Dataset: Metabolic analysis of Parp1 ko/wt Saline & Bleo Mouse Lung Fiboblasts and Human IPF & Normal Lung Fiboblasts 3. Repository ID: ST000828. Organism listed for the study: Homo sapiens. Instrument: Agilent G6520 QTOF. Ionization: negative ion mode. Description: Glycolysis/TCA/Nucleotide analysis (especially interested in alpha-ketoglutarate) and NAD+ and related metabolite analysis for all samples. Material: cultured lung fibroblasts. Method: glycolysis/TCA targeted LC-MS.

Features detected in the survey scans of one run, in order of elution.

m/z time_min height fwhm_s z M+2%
593.974 1.28 7.6e2 45 - -
201.036 1.28 6.4e2 9 - -
582.958 1.28 5.4e2 34 - -
281.247 1.31 1.2e3 38 - -
151.054 1.31 1.1e3 11 - -
435.082 1.31 9.7e2 37 - -
935.962 1.31 9.4e2 6 - -
265.008 1.31 7.6e2 10 - -
469.943 1.31 7.2e2 42 - -
113.023 1.31 6.3e2 10 - -
303.233 1.31 6.1e2 41 - -
882.994 1.31 5.1e2 45 - -
176.990 1.33 1.1e3 32 - -
693.976 1.33 9.1e2 10 - -
199.168 1.35 8.2e2 21 - -
330.917 1.35 6.8e2 22 - -
195.031 1.35 5.8e2 8 - -
165.042 1.36 7.5e2 8 - -
137.891 1.36 7.2e2 20 - -
271.085 1.38 8.5e2 29 - -
235.183 1.38 8.5e2 8 - -
709.937 1.38 8.4e2 5 - -
132.899 1.38 7.7e2 93 - -
897.012 1.40 8.5e2 12 - -
345.088 1.41 1.1e3 84 - -
388.124 1.41 5.5e2 8 - -
253.217 1.43 1.2e3 20 - -
242.176 1.43 1.0e3 27 - -
757.974 1.43 6.8e2 19 - -
1080.014 1.43 5.2e2 27 - -
250.041 1.45 9.4e2 18 - -
1010.019 1.45 5.5e2 15 - -
171.101 1.46 1.1e3 73 - -
258.918 1.48 9.4e2 16 - -
113.018 1.48 6.3e2 11 - -
232.923 1.48 6.2e2 14 - -
129.092 1.50 8.4e2 9 - -
293.177 1.50 6.5e2 23 - -
209.070 1.51 8.4e2 33 - -
325.016 1.51 6.7e2 13 - -
299.004 1.53 7.5e2 18 - -
347.005 1.53 7.2e2 16 - -
262.059 1.53 6.5e2 11 - -
176.988 1.55 1.1e3 37 - -
481.966 1.55 7.1e2 16 - -
116.074 1.55 6.4e2 16 - -
250.036 1.55 5.5e2 12 - -
92.927 1.56 5.8e2 73 - -
253.215 1.58 1.2e3 15 - -
210.932 1.58 9.3e2 39 - -
152.932 1.58 7.3e2 25 - -
132.897 1.60 6.0e2 9 - -
277.048 1.60 5.4e2 10 - -
423.092 1.61 7.2e2 14 - -
429.006 1.61 5.3e2 9 - -
417.075 1.65 5.5e2 7 - -
269.243 1.66 7.7e2 32 - -
677.506 1.68 6.3e2 8 - -
347.010 1.70 8.1e2 12 - -
1021.212 1.70 6.6e2 25 - -
701.521 1.70 5.8e2 5 - -
286.102 1.70 5.3e2 10 - -
121.034 1.71 1.1e3 48 - -
311.166 1.71 1.0e3 11 - -
800.158 1.71 8.7e2 20 - -
757.973 1.71 8.1e2 9 - -
675.506 1.71 7.5e2 14 - -
625.499 1.71 5.3e2 4 - -
177.038 1.73 9.5e2 22 - -
651.499 1.73 6.2e2 10 - -
703.542 1.75 1.1e3 11 1 -
679.504 1.75 8.1e2 7 - -
699.515 1.75 6.3e2 22 - -
680.541 1.75 6.1e2 6 - -
707.093 1.75 6.0e2 12 - -
695.311 1.75 5.3e2 8 - -
279.233 1.76 5.2e2 18 - -
495.094 1.78 1.1e3 10 - -
253.218 1.78 1.1e3 7 - -
897.020 1.78 1.0e3 24 - -
570.465 1.78 1.0e3 11 - -
994.025 1.78 7.2e2 40 - -
631.080 1.78 6.6e2 9 - -
571.471 1.78 6.3e2 7 - -
197.060 1.78 6.3e2 6 - -
984.983 1.78 5.7e2 11 - -
722.373 1.78 5.7e2 7 - -
858.981 1.78 5.6e2 29 - -
475.060 1.78 5.6e2 8 - -
727.547 1.78 5.3e2 16 - -
481.959 1.78 5.3e2 15 - -
176.991 1.80 9.0e2 13 - -
303.227 1.80 8.1e2 14 - -
593.977 1.80 6.7e2 21 - -
1092.218 1.80 6.6e2 8 - -
158.083 1.80 6.4e2 44 - -
340.990 1.80 5.8e2 18 - -
506.045 1.80 5.6e2 11 - -
113.021 1.80 5.5e2 23 - -
1080.013 1.80 5.4e2 19 - -
